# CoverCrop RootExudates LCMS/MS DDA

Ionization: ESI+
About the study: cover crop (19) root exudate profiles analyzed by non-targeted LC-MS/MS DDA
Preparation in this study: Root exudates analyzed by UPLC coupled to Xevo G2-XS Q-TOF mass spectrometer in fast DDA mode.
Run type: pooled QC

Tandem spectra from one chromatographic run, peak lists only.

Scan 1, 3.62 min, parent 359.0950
strong (>30%): 104.108 114.094 212.053 212.062
medium (5-30%): 111.058 126.098 135.101 154.061 161.138 188.073 209.059 213.129 220.097 228.118 231.071 300.147 300.204 342.210

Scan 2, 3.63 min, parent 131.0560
strong (>30%): 91.055 115.055 116.062
medium (5-30%): 115.064
weak (<5%): 129.067

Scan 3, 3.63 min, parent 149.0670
strong (>30%): 77.040 91.055 105.068
medium (5-30%): 79.051 79.057 80.052 93.066 93.072 94.076 95.058 98.020 103.054 106.069 108.080 115.050 116.065 119.071 133.071

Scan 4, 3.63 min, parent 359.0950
strong (>30%): 104.105 212.055
medium (5-30%): 91.057 104.115 107.087 114.091 152.030 167.110 183.118 188.077 191.084 194.045 198.065 213.056 288.193 306.214 341.193 342.217

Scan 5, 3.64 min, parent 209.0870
strong (>30%): 79.055 91.055 93.070 105.071 107.049 107.086 117.070 131.087 145.102 149.098
medium (5-30%): 77.041 107.057 119.087 121.062 121.069 149.090 149.106 163.112

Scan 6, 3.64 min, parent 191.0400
strong (>30%): 91.055 119.050 128.050 131.086 132.058 133.030 148.053
medium (5-30%): 79.056 103.055 105.034 105.072 115.061 117.033 118.042 120.058 146.059 147.045 163.076

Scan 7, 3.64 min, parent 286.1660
strong (>30%): 126.092 144.101 144.110 226.181
medium (5-30%): 81.070 83.087 95.090 98.099 109.068 112.115 123.079 123.087 151.080 168.104 186.115 204.121 204.132 240.089

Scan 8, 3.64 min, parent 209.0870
strong (>30%): 79.054 91.055 93.071 105.072 107.049 107.086 121.102 131.087 145.102 149.096
medium (5-30%): 77.039 97.067 117.069 121.064 125.060 129.067 130.081 150.099

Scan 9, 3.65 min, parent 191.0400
strong (>30%): 91.055 119.050 132.059 133.029 148.052
medium (5-30%): 79.055 102.047 103.054 105.032 105.071 115.055 117.033 117.071 120.058 128.050 131.086 147.044 163.076

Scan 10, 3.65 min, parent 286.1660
strong (>30%): 126.092 144.102 226.182
medium (5-30%): 81.071 83.086 112.116 123.080 145.106 168.104 186.115 194.081 222.087 227.184 229.068
weak (<5%): 81.065 98.097 151.086 229.082

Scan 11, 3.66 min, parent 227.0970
strong (>30%): 91.055 93.071 105.070 107.087 131.086 145.101 149.097
medium (5-30%): 79.056 82.029 100.039 107.049 117.070 119.084 121.064 121.101 128.035 129.073 163.112

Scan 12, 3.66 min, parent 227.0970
strong (>30%): 91.055 105.070 107.086 131.086 149.097
medium (5-30%): 79.053 79.058 93.068 93.076 100.038 107.050 117.071 119.089 121.064 128.035 129.071 145.102 163.111
